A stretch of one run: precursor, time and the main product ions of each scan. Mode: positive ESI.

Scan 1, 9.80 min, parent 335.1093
107.049; 4
130.065; 33
131.068; 3
200.238; 9
207.066; 10
231.066; 4
233.044; 100
249.076; 10

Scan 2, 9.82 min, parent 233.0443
88.908; 1
95.085; 1
100.112; 1
102.089; 1
111.044; 5
155.070; 11
173.081; 17
176.003; 1
199.097; 2
205.052; 1
205.072; 1
215.070; 3
217.107; 31
218.021; 22
233.044; 100

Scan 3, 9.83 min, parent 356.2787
75.026; 4
118.078; 17
133.101; 4
159.080; 2
159.116; 3
160.124; 7
161.096; 100
162.099; 4
175.111; 2
176.119; 34
177.091; 46
177.123; 2
249.184; 96
250.189; 7
314.071; 3

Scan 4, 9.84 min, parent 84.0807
56.050; 93
69.929; 21
84.081; 100

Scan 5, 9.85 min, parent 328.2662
57.935; 4
75.026; 100
93.037; 9
94.110; 5
98.984; 100
102.877; 5
111.965; 6
117.073; 11
133.102; 5
262.191; 6
286.219; 10

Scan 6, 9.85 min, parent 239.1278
59.049; 26
89.060; 4
89.950; 3
103.075; 7
105.033; 100
106.037; 5
123.081; 7
149.005; 5
149.060; 4
158.011; 8
163.075; 61
165.020; 25
167.016; 7
170.033; 8
174.025; 47
181.031; 4
183.031; 18
190.006; 5

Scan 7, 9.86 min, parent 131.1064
68.993; 3
72.937; 7
73.065; 10
75.026; 10
77.999; 13
78.999; 16
82.996; 2
83.997; 3
87.004; 7
88.004; 19
88.112; 3
89.059; 5
98.961; 3
112.967; 2
113.964; 100
114.965; 3
115.964; 41
127.979; 8

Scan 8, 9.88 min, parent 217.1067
55.054; 7
69.070; 10
83.049; 24
101.060; 12
111.044; 46
111.117; 6
155.070; 100
156.014; 10
163.148; 7
165.020; 16
173.081; 86
174.025; 28
174.084; 7
177.003; 6
183.030; 11
186.008; 10
199.096; 7
217.106; 77

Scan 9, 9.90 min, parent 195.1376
72.937; 13
73.028; 3
81.033; 15
89.060; 16
107.085; 3
109.959; 3
112.967; 7
113.940; 6
113.964; 100
125.964; 3
126.972; 3
127.979; 6
137.096; 5
154.967; 5
163.075; 15
177.091; 3
177.127; 3
195.138; 7

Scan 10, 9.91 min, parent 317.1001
56.046; 5
75.026; 9
80.071; 6
83.085; 7
107.049; 29
196.869; 7
207.064; 8
214.086; 100
215.090; 13
220.021; 6
229.086; 23
259.022; 12
260.020; 39
269.026; 8
273.075; 36
317.102; 56

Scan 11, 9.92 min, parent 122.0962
56.965; 40
61.007; 83
70.013; 100
77.020; 6
79.018; 38
86.025; 4
122.096; 33

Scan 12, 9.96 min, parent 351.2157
57.926; 5
79.041; 4
79.981; 6
85.028; 6
91.054; 43
102.055; 9
114.055; 38
161.060; 9
183.907; 6
203.070; 100

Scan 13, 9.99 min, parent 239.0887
59.049; 18
77.038; 3
79.998; 3
82.873; 3
105.033; 100
109.054; 3
123.080; 13
163.075; 88
203.182; 3
239.088; 21

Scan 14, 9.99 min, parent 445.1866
70.065; 100
120.044; 2
148.039; 12
217.097; 31

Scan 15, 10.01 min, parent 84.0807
55.010; 15
56.050; 45
84.081; 100

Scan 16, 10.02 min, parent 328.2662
63.943; 2
75.026; 100
93.036; 11
98.984; 47
117.073; 15
204.250; 3
234.228; 3
245.083; 3
251.040; 2
285.793; 3
286.220; 14
318.106; 3

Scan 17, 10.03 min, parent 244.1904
67.054; 7
69.070; 4
81.070; 23
83.085; 6
93.070; 5
95.085; 20
107.085; 13
121.101; 14
163.148; 45
173.133; 13
180.174; 89
181.159; 16
181.177; 7
198.185; 16
208.169; 94
209.173; 6
226.180; 100
227.183; 5

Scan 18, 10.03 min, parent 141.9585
55.054; 2
56.965; 10
60.044; 4
61.007; 88
70.013; 100
77.020; 5
79.018; 32
83.085; 2
86.025; 5
88.023; 3
97.101; 2

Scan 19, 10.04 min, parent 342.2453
56.949; 4
60.898; 5
73.898; 5
75.026; 100
93.036; 8
94.017; 5
105.033; 24
117.072; 9
125.059; 5
163.075; 13
171.934; 6
200.922; 6
246.842; 5
301.140; 54

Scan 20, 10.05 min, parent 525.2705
65.960; 5
72.081; 23
79.996; 5
136.075; 100
171.149; 12
199.144; 8
235.144; 73
263.139; 10
299.139; 41
312.821; 8

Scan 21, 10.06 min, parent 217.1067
55.054; 8
69.070; 12
81.070; 6
83.049; 24
91.054; 3
95.085; 9
101.060; 13
109.101; 7
111.044; 59
111.116; 4
121.101; 3
135.117; 7
155.070; 100
163.148; 8
173.081; 77
199.096; 10
199.169; 6
217.106; 80

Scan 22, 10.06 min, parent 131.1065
68.993; 3
72.937; 5
73.065; 4
75.026; 4
77.999; 14
78.999; 12
85.007; 2
87.004; 9
88.004; 14
89.060; 5
95.012; 2
112.966; 4
113.964; 100
114.966; 3
115.964; 26
127.979; 9

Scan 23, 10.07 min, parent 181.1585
56.965; 52
89.060; 8
93.069; 8
95.086; 11
96.972; 25
98.961; 100
105.033; 8
108.961; 8
111.968; 23
112.966; 10
116.972; 33
121.101; 23
123.080; 29
126.973; 9
139.988; 78
140.951; 66
140.962; 17
163.148; 9

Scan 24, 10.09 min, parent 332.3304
58.065; 8
75.026; 2
91.054; 39
149.059; 17
167.069; 1
229.085; 2
240.268; 38
241.272; 2
308.328; 1
332.330; 100

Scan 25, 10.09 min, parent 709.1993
234.052; 7
252.063; 100
253.045; 17
253.067; 4
366.094; 62
367.098; 5

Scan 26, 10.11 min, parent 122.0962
56.965; 33
61.007; 73
70.013; 100
77.020; 6
79.018; 33
81.070; 4
86.025; 3
122.096; 42

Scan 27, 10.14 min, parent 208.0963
57.070; 2
59.049; 16
73.065; 22
84.960; 100
125.986; 19
191.070; 4

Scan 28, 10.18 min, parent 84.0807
53.002; 19
56.050; 78
80.096; 17
84.081; 100

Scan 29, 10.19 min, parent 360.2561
75.026; 43
87.044; 2
105.033; 2
117.073; 7
118.031; 2
163.075; 8
182.191; 4
183.175; 3
216.863; 2
229.086; 3
230.081; 87
231.065; 100
256.209; 3

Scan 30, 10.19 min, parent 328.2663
75.026; 100
89.042; 6
93.037; 9
98.984; 28
107.052; 2
117.073; 14
139.111; 2
286.219; 14
304.230; 7

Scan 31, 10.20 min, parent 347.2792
75.026; 100
76.025; 7
76.029; 3
77.023; 3
89.042; 4
93.037; 9
117.073; 14
211.133; 3
230.211; 4
231.065; 3
232.068; 3
233.070; 6
242.229; 5
260.240; 2
286.219; 50
287.222; 17
304.230; 20
305.232; 8

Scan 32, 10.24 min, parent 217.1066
55.054; 25
67.054; 12
69.070; 19
79.054; 23
81.070; 17
83.049; 22
83.085; 18
93.069; 14
97.101; 86
107.085; 56
111.044; 47
125.096; 100
135.081; 38
153.091; 23
155.070; 90
173.081; 71
199.133; 13
217.106; 84

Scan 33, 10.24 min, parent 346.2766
75.026; 100
76.026; 2
89.042; 3
93.037; 8
117.073; 16
230.211; 4
231.065; 3
232.068; 8
242.230; 5
260.240; 3
286.219; 60
287.222; 7
304.229; 23
305.232; 3

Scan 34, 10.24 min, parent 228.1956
55.054; 11
67.054; 29
69.070; 16
81.070; 39
83.085; 28
93.070; 21
95.085; 100
97.101; 20
101.965; 19
109.101; 54
119.085; 23
119.975; 12
133.101; 25
145.929; 18
145.955; 18
147.117; 14
175.148; 62
193.159; 16

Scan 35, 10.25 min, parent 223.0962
67.054; 3
73.065; 3
95.049; 4
96.972; 3
97.969; 10
113.963; 22
129.138; 7
137.964; 12
138.972; 4
140.962; 6
141.958; 27
149.023; 100
150.026; 4
155.974; 4
156.982; 2
159.946; 4
177.054; 7
182.962; 4

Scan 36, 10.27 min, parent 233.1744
57.070; 88
111.044; 7
155.070; 28
167.818; 5
171.138; 100
172.141; 5
173.081; 33
184.010; 39
193.016; 32
199.097; 6
215.071; 34
217.107; 53

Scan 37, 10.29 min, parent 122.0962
56.965; 34
61.007; 80
70.013; 100
77.020; 7
79.018; 32
79.054; 3
81.070; 7
86.025; 5
122.096; 70

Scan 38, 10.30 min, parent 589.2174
57.061; 4
79.898; 5
86.062; 5
89.971; 6
125.023; 100
163.063; 12
172.875; 6
178.050; 8
229.086; 51
230.081; 44
235.067; 6
254.118; 12
270.112; 45
298.107; 40
568.551; 8

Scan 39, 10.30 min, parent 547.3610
107.085; 12
131.085; 10
133.101; 13
135.080; 48
136.075; 10
137.096; 42
145.101; 29
147.117; 11
149.096; 54
157.101; 9
159.091; 10
161.132; 14
173.132; 13
199.146; 10
229.158; 23
309.220; 100
361.248; 11
379.260; 16

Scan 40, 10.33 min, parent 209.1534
57.070; 5
59.049; 41
73.064; 8
81.070; 5
84.960; 100
95.049; 5
95.085; 5
103.901; 5
114.034; 4
121.065; 5
125.986; 21
127.954; 5
133.101; 6
177.054; 10
191.143; 6
209.153; 88

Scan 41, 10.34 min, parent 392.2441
64.046; 3
72.081; 13
75.026; 8
113.964; 4
114.091; 8
127.933; 4
149.023; 100
150.027; 6
201.778; 3
233.153; 28

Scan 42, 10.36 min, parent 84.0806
56.050; 100
63.975; 39
70.929; 50
79.882; 42
84.080; 71

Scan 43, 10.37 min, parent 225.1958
73.065; 10
97.969; 15
98.961; 11
99.969; 38
100.112; 38
113.964; 34
114.956; 9
115.964; 10
117.980; 16
139.988; 8
141.959; 26
142.961; 6
143.118; 7
143.959; 31
149.023; 6
150.026; 9
177.002; 5
225.196; 100

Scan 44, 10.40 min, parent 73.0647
50.046; 14
54.117; 12
73.065; 100

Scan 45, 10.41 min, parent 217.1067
55.054; 5
69.070; 7
81.070; 5
83.049; 24
83.085; 4
101.059; 7
107.086; 4
109.879; 3
111.044; 62
111.117; 5
125.096; 5
129.055; 4
155.070; 100
156.074; 5
171.116; 4
173.081; 86
199.169; 5
217.105; 94

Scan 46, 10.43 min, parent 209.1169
59.049; 20
84.960; 57
95.086; 5
96.959; 3
102.013; 3
117.959; 6
121.101; 3
125.986; 4
145.029; 5
149.059; 5
153.054; 7
168.078; 100
169.081; 5
177.054; 4
181.086; 4
191.071; 7
194.093; 26
209.117; 6

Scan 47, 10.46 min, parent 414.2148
98.961; 12
101.048; 5
139.988; 25
141.984; 7
163.112; 5
183.862; 6
200.251; 5
215.970; 6
267.123; 9
286.018; 7
301.042; 6
327.207; 6
414.215; 100

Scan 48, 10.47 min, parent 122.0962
56.965; 25
57.088; 1
61.007; 63
61.907; 1
70.013; 62
77.038; 2
79.018; 25
81.070; 3
86.025; 2
88.023; 3
95.049; 3
97.130; 1
122.096; 100

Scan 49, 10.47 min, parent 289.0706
81.070; 4
88.078; 3
208.763; 4
231.017; 5
240.024; 13
245.283; 4
247.033; 4
256.038; 15
265.043; 16
274.046; 38
289.070; 100

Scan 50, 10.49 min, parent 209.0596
57.070; 5
59.049; 22
84.960; 100
95.085; 8
117.959; 8
121.064; 6
125.986; 19
131.049; 5
135.116; 7
145.028; 6
149.060; 8
153.055; 5
153.127; 20
168.078; 48
177.054; 15
191.070; 8
194.093; 5
209.059; 98

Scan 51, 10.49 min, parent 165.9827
59.049; 39
64.094; 3
73.065; 100
84.938; 5
84.959; 28
85.946; 4
103.984; 4
104.122; 4
111.020; 10
124.086; 7
124.956; 50
125.964; 7
142.967; 62
149.023; 5

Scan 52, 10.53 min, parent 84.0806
52.055; 20
56.050; 51
69.049; 20
84.080; 100

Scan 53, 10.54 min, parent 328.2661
75.026; 100
76.025; 3
89.041; 3
93.036; 9
98.984; 13
117.073; 13
242.230; 2
286.219; 15
287.223; 3
304.229; 7

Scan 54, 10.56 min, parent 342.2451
66.933; 3
75.026; 100
79.896; 2
89.041; 4
93.037; 3
95.085; 5
105.033; 5
114.091; 62
115.087; 3
115.123; 5
117.073; 20
136.067; 2
163.074; 6
213.128; 4
229.086; 15
256.208; 6
301.140; 33
302.146; 4

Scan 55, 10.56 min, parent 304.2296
75.026; 23
242.230; 9
260.240; 6
286.219; 100
287.222; 11
304.229; 47

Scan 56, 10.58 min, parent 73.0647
51.736; 11
56.050; 12
70.113; 13
73.065; 100

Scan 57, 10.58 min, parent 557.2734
67.054; 11
75.026; 25
95.049; 100
119.085; 23
127.075; 7
139.075; 9
155.070; 13
171.118; 7
189.091; 23
235.149; 9
249.164; 11
267.174; 24
277.161; 7
285.184; 31
295.169; 13
303.172; 9
318.059; 7
391.193; 9

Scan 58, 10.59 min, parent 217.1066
55.054; 4
69.070; 16
83.049; 17
83.085; 4
101.059; 11
111.044; 48
111.117; 5
127.075; 3
135.926; 7
152.031; 5
155.070; 91
156.073; 5
161.037; 6
164.040; 4
173.081; 83
174.084; 4
199.096; 6
217.105; 100

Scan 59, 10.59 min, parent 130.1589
68.993; 4
72.937; 6
77.999; 13
82.996; 3
87.004; 8
89.060; 4
111.968; 4
112.967; 13
113.963; 100
114.965; 2
127.979; 9
130.159; 5

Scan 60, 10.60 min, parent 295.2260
57.070; 4
59.049; 3
81.070; 5
83.086; 4
93.070; 3
115.039; 27
129.018; 25
149.024; 6
157.049; 100
158.053; 19
171.138; 70
172.142; 15
277.218; 4

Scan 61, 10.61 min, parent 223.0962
67.054; 8
72.937; 6
95.049; 11
96.961; 4
96.972; 6
97.969; 22
113.964; 48
128.950; 5
129.138; 15
137.964; 15
140.962; 10
141.958; 56
149.023; 100
150.026; 5
159.946; 5
177.055; 9
182.962; 7
213.054; 26

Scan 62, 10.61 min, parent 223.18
67.054; 7
72.937; 5
95.049; 11
96.961; 7
97.969; 30
113.964; 54
128.951; 9
129.138; 15
137.964; 18
138.972; 6
140.961; 9
141.958; 61
149.023; 100
150.026; 8
159.946; 6
177.055; 8
182.962; 6
213.054; 33

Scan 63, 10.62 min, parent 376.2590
53.017; 3
75.026; 35
118.032; 16
224.237; 6
226.217; 28
256.208; 6
302.186; 18
376.258; 100

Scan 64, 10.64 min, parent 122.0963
56.965; 14
61.007; 34
70.013; 32
77.020; 2
79.018; 13
81.070; 3
83.977; 1
94.065; 2
95.049; 2
95.085; 2
122.096; 100

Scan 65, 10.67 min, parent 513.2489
67.054; 16
95.049; 100
109.065; 4
149.096; 12
199.111; 4
225.091; 3
227.107; 5
243.100; 3
249.126; 11
265.122; 15
265.158; 4
267.138; 14
301.158; 4
333.184; 4
343.170; 5
361.179; 6
375.195; 5
405.136; 6

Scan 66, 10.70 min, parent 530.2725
59.061; 34
67.054; 9
81.033; 6
95.049; 100
95.085; 4
149.095; 5
225.237; 4
237.163; 6
249.127; 6
265.122; 19
267.138; 22
279.136; 5
283.168; 7
309.147; 5
343.167; 6
361.179; 16
375.194; 15
421.202; 6

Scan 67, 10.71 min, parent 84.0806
52.993; 31
56.050; 100
60.084; 31
74.097; 37
84.081; 86

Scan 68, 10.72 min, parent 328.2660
75.026; 100
76.025; 3
89.041; 4
93.037; 8
98.984; 7
117.073; 13
242.229; 3
286.219; 16
287.221; 2
304.230; 6

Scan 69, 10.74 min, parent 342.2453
51.958; 3
75.026; 100
93.036; 4
105.033; 7
105.084; 4
117.073; 10
163.075; 9
256.208; 8
301.140; 35
302.144; 6

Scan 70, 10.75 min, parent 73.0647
56.050; 21
56.226; 17
56.278; 19
64.161; 17
65.052; 17
65.447; 20
73.065; 100

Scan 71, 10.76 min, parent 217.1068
55.054; 4
69.070; 7
83.049; 26
101.059; 15
107.875; 3
111.044; 49
111.116; 5
129.055; 4
135.926; 4
155.070; 100
156.074; 4
169.050; 3
173.081; 92
199.097; 6
204.097; 3
217.106; 90

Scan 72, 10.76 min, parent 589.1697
82.934; 6
95.049; 10
108.076; 6
119.085; 10
201.163; 7
247.200; 6
257.081; 15
286.083; 100
317.828; 7
499.102; 8
531.126; 14

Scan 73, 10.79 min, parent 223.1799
67.054; 12
73.065; 4
95.049; 18
96.972; 4
97.969; 18
113.964; 40
129.138; 26
137.964; 17
138.972; 5
140.961; 8
141.935; 4
141.958; 47
149.023; 100
150.027; 7
155.975; 5
159.946; 7
177.054; 8
182.962; 6

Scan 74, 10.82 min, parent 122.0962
56.965; 6
61.007; 16
70.013; 23
79.018; 3
79.054; 3
81.069; 3
95.021; 1
95.049; 3
100.007; 1
107.073; 2
122.096; 100

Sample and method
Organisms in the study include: Bacteria, Fungi
Instrument: Q Exactive Plus
Study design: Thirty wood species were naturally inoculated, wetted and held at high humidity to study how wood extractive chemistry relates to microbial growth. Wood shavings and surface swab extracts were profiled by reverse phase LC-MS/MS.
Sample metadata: material: surface swab extract (ethanol) of wetted wood coupon; extract: ethanol swab extract; method: reverse phase LC-MS/MS, Q Exactive Plus
Title: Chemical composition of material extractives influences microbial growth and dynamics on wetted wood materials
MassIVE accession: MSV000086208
